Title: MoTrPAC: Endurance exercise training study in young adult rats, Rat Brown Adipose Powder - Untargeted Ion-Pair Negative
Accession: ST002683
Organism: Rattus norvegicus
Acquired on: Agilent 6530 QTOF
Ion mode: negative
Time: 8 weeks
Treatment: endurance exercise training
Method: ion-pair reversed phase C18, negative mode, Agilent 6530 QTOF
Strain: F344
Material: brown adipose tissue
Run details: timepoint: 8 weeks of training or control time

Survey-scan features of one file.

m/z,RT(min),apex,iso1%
194.947,5.98,7.5e4,-
96.971,5.98,6.7e4,-
292.924,5.98,3.5e4,-
314.906,5.98,2.6e4,-
412.883,5.98,2.2e4,-
390.901,5.98,1.9e4,-
526.825,5.98,1.6e4,-
216.929,5.98,1.3e4,-
532.841,6.02,1.5e4,-
955.972,6.03,2.2e4,27
134.895,6.05,1.8e5,-
136.892,6.05,6.1e4,-
135.895,6.05,2.2e4,-
259.023,6.33,1.6e4,-
307.035,6.43,1.9e4,14
313.052,6.43,1.4e4,-
89.025,6.45,2.8e4,4
201.038,6.45,2.7e4,7
419.048,6.45,1.4e4,18
234.976,6.55,1.2e4,12
217.003,6.57,2.5e4,-
289.033,6.57,1.2e4,-
265.043,6.60,2.3e4,-
203.083,6.63,5.1e4,13
361.072,6.63,1.8e4,18
285.086,6.63,1.7e4,16
96.970,6.63,1.6e4,-
443.074,6.63,1.3e4,19
116.929,6.65,3.4e4,-
271.037,6.65,1.5e4,-
130.945,6.65,1.4e4,18
299.006,6.65,1.2e4,10
249.055,6.67,1.7e4,-
141.017,6.67,1.3e4,-
350.978,6.70,1.5e4,-
386.985,6.72,1.8e4,-
462.977,6.73,2.1e4,-
897.009,6.75,2.4e4,21
918.992,6.75,1.4e4,20
343.021,6.77,1.1e6,7
171.007,6.77,5.3e5,4
537.017,6.77,1.7e5,10
365.003,6.77,1.2e5,7
709.030,6.77,9.2e4,15
78.960,6.77,7.0e4,-
903.026,6.77,5.5e4,19
515.034,6.77,4.7e4,-
731.012,6.77,3.5e4,16
1091.004,6.77,2.8e4,30
1097.021,6.77,2.3e4,23
472.064,6.77,2.0e4,19
440.990,6.77,2.0e4,-
724.996,6.77,1.7e4,18
1075.038,6.77,1.4e4,26
1069.022,6.77,1.4e4,23
398.941,6.77,1.4e4,-
570.954,6.77,1.3e4,17
270.932,6.78,2.1e4,-
552.984,6.78,2.0e4,14
925.007,6.78,1.2e4,23
558.999,6.80,2.7e4,11
253.010,6.80,1.6e4,-
485.015,6.82,1.3e4,-
297.036,6.83,3.7e4,-
491.032,6.83,1.5e4,-
103.041,6.83,1.2e4,-
499.993,6.88,8.6e4,18
807.027,6.88,5.8e4,-
385.942,6.88,2.5e4,18
300.001,6.88,2.1e4,-
80.905,6.88,1.8e4,-
1000.990,6.88,1.6e4,-
1136.040,6.88,1.6e4,-
78.907,6.88,1.4e4,-
306.028,6.90,1.7e6,13
635.041,6.90,3.9e5,26
613.063,6.90,3.1e5,26
651.005,6.90,4.9e4,27
272.046,6.90,4.5e4,13
964.054,6.90,4.4e4,40
607.036,6.90,3.9e4,24
958.037,6.90,3.3e4,40
668.973,6.90,2.0e4,34
980.017,6.92,2.5e4,46
361.939,6.92,1.5e4,-
485.970,6.92,1.4e4,20
733.001,6.92,1.4e4,28
171.007,6.98,1.5e4,-
116.929,7.05,1.9e4,15
423.000,7.10,1.7e4,11
141.017,7.12,1.9e4,-
381.010,7.12,1.5e4,19
146.966,7.13,2.6e4,-
130.945,7.13,1.9e4,13
720.055,7.18,1.4e4,-
760.077,7.20,6.6e4,29
834.115,7.20,2.5e4,29
612.069,7.20,1.6e4,19
662.103,7.22,1.1e6,26
540.055,7.22,6.5e5,19
993.657,7.22,1.9e5,79
662.604,7.22,5.2e4,-
1004.648,7.22,3.1e4,85
725.097,7.22,3.0e4,30
601.078,7.22,1.8e4,47
932.633,7.22,1.7e4,76
762.029,7.23,2.3e4,43
744.105,7.25,5.2e4,28
684.084,7.25,4.4e4,29
562.036,7.25,2.2e4,25
644.039,7.27,1.7e4,21
747.080,7.27,1.6e4,32
146.967,7.33,3.8e4,-
322.045,7.35,3.5e4,10
381.010,7.41,2.0e4,18
340.996,7.41,1.2e4,18
217.004,7.43,4.2e4,7
299.007,7.43,2.1e4,-
422.999,7.43,1.8e4,13
116.929,7.43,1.8e4,-
234.977,7.45,1.6e4,11
505.001,7.45,1.3e4,-
350.110,7.55,2.2e4,18
229.012,7.55,1.7e4,9
59.015,7.61,1.2e4,-
214.182,7.66,1.7e4,-
340.997,7.70,1.2e4,-
141.018,7.71,2.2e4,-
463.013,7.71,1.2e4,18
130.945,7.73,2.3e4,-
505.001,7.73,1.2e4,21
61.990,7.80,1.8e4,-
982.992,7.81,3.8e5,20
980.017,7.81,3.3e5,20
1051.947,7.81,3.2e4,31
1037.930,7.81,1.7e4,26
323.029,7.90,3.3e5,12
345.011,7.90,3.7e4,12
669.046,7.90,3.2e4,23
493.026,7.90,2.9e4,14
420.999,7.90,1.4e4,14
422.955,7.90,1.3e4,-
405.031,7.90,1.3e4,16
647.065,7.91,1.8e5,20
408.006,7.91,5.4e4,13
971.099,7.91,2.1e4,37
993.081,7.91,1.6e4,35
695.039,8.03,1.2e5,22
1058.070,8.03,4.5e4,35
732.029,8.03,2.4e4,28
1080.051,8.03,2.2e4,41
717.020,8.03,1.3e4,31
1043.061,8.03,1.3e4,37
410.007,8.03,1.2e4,-
710.049,8.05,1.8e5,25
725.058,8.05,8.2e4,27
1073.080,8.05,4.1e4,39
1095.060,8.05,2.3e4,45
747.039,8.05,1.8e4,-
1088.088,8.05,1.4e4,-
146.966,8.13,1.7e4,-
61.989,8.40,2.7e4,-
335.065,8.45,1.7e4,11
431.034,8.53,8.7e4,14
428.059,8.53,6.1e4,18
1084.145,8.53,2.8e4,41
444.029,8.53,1.3e4,21
693.120,8.55,1.5e6,26
346.057,8.55,1.5e6,13
1040.183,8.55,5.9e5,37
1062.164,8.55,1.2e5,41
715.101,8.55,1.0e5,27
445.981,8.55,8.5e4,26
565.166,8.55,8.2e4,23
409.052,8.55,5.5e4,16
708.137,8.55,2.1e4,-
218.104,8.56,3.5e4,12
281.099,8.56,1.9e4,11
318.029,8.56,1.7e4,25
1078.134,8.56,1.3e4,49
800.078,8.60,1.5e4,-
309.112,8.65,1.9e4,15
146.966,8.68,1.8e4,-
958.208,9.06,1.4e4,40
611.146,9.08,1.7e6,27
633.127,9.08,1.3e5,29
655.109,9.08,1.9e4,28
649.095,9.08,1.5e4,30
554.124,9.14,6.5e4,27
257.028,9.18,1.8e4,12
117.020,9.18,1.2e4,-
629.135,9.24,1.6e4,26
421.064,9.24,1.4e4,-
613.140,9.33,1.4e5,28
698.118,9.33,2.0e4,25
604.070,9.36,5.3e4,21
565.049,9.38,4.3e5,18
587.030,9.38,4.3e4,19
1131.102,9.38,2.3e4,36
1153.085,9.38,1.2e4,42
